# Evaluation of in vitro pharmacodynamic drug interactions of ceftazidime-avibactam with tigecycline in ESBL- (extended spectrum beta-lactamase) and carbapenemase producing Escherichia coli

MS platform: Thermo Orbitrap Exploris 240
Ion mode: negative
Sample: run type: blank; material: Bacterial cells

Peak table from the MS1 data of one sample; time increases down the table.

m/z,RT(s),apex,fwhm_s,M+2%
184.063,1145,2.9e5,2,-
185.084,1145,2.8e5,2,-
212.094,1145,2.3e5,2,-
237.090,1145,2.1e5,3,-
187.063,1145,2.0e5,2,-
216.089,1145,1.9e5,2,-
169.052,1145,1.8e5,3,-
173.047,1145,1.8e5,2,-
196.063,1145,1.6e5,6,-
228.089,1145,1.6e5,4,-
188.094,1145,1.5e5,2,-
252.101,1145,1.4e5,3,-
224.094,1145,1.4e5,3,-
182.047,1145,1.3e5,4,-
201.079,1145,1.3e5,3,-
223.074,1145,1.3e5,3,-
235.983,1145,1.3e5,2,-
251.105,1145,1.2e5,4,-
243.100,1145,1.2e5,3,-
266.116,1145,1.1e5,6,-
197.084,1145,1.1e5,3,-
230.105,1145,9.9e4,8,-
222.079,1145,9.3e4,5,-
242.105,1145,9.1e4,5,-
121.030,1145,9.1e4,3,-
264.101,1145,8.6e4,6,-
241.085,1145,8.4e4,5,-
249.090,1145,6.9e4,4,-
257.116,1145,6.7e4,7,-
244.948,1145,5.6e4,33,-
127.051,1145,6.5e4,9,-
194.906,1146,9.6e5,5,-
136.863,1146,5.0e5,10,-
66.010,1147,5.1e5,5,-
90.010,1147,4.5e5,4,-
99.020,1147,2.7e5,5,-
137.036,1147,1.2e5,4,-
147.031,1147,8.2e4,3,-
64.007,1147,7.7e4,5,-
91.030,1148,1.4e6,4,-
68.014,1148,8.6e5,11,-
131.036,1148,4.6e5,4,-
96.057,1148,2.1e5,4,-
146.036,1148,7.6e4,12,-
119.036,1148,7.2e4,7,-
121.030,1151,1.0e5,5,-
114.936,1153,1.1e6,13,-
136.863,1153,4.2e5,3,-
252.841,1153,2.2e5,4,-
93.010,1153,1.7e5,8,-
243.875,1153,1.2e5,4,-
117.021,1153,1.0e5,9,-
145.052,1153,1.5e6,4,-
107.036,1153,1.3e6,4,-
124.052,1153,1.2e6,4,-
130.041,1153,1.1e6,4,-
120.057,1153,8.9e5,4,-
157.052,1153,8.3e5,4,-
118.041,1153,7.8e5,4,-
133.052,1153,7.6e5,4,-
159.068,1153,7.3e5,6,-
131.037,1153,6.9e5,4,-
105.046,1153,6.5e5,4,-
148.052,1153,5.7e5,4,-
136.052,1153,5.1e5,8,-
150.067,1153,4.9e5,4,-
134.036,1153,4.5e5,8,-
138.067,1153,4.2e5,4,-
116.026,1153,3.8e5,4,-
134.073,1153,3.7e5,3,-
95.025,1153,3.6e5,4,-
96.057,1153,3.4e5,4,-
122.036,1153,3.3e5,8,-
104.026,1153,3.0e5,4,-
161.084,1153,2.9e5,3,-
146.073,1153,2.8e5,4,-
185.084,1153,2.5e5,5,-
107.038,1153,2.1e5,4,-
108.020,1153,1.9e5,3,-
121.041,1153,1.8e5,8,-
237.090,1153,1.7e5,3,-
293.868,1153,1.5e5,5,-
188.094,1153,1.5e5,5,-
158.073,1153,1.4e5,8,-
142.041,1153,1.3e5,4,-
135.068,1153,1.1e5,8,-
172.071,1153,7.9e4,7,-
111.057,1153,7.8e4,8,-
80.025,1153,7.4e4,8,-
175.099,1153,6.1e4,10,-
132.057,1154,1.5e6,4,10
123.057,1154,5.8e5,4,-
147.068,1154,5.4e5,3,-
144.057,1154,4.1e5,4,-
107.025,1154,3.6e5,4,-
108.057,1154,3.4e5,4,-
200.094,1154,2.8e5,4,-
233.985,1154,2.5e5,5,-
210.079,1154,2.4e5,5,-
81.046,1154,2.4e5,4,-
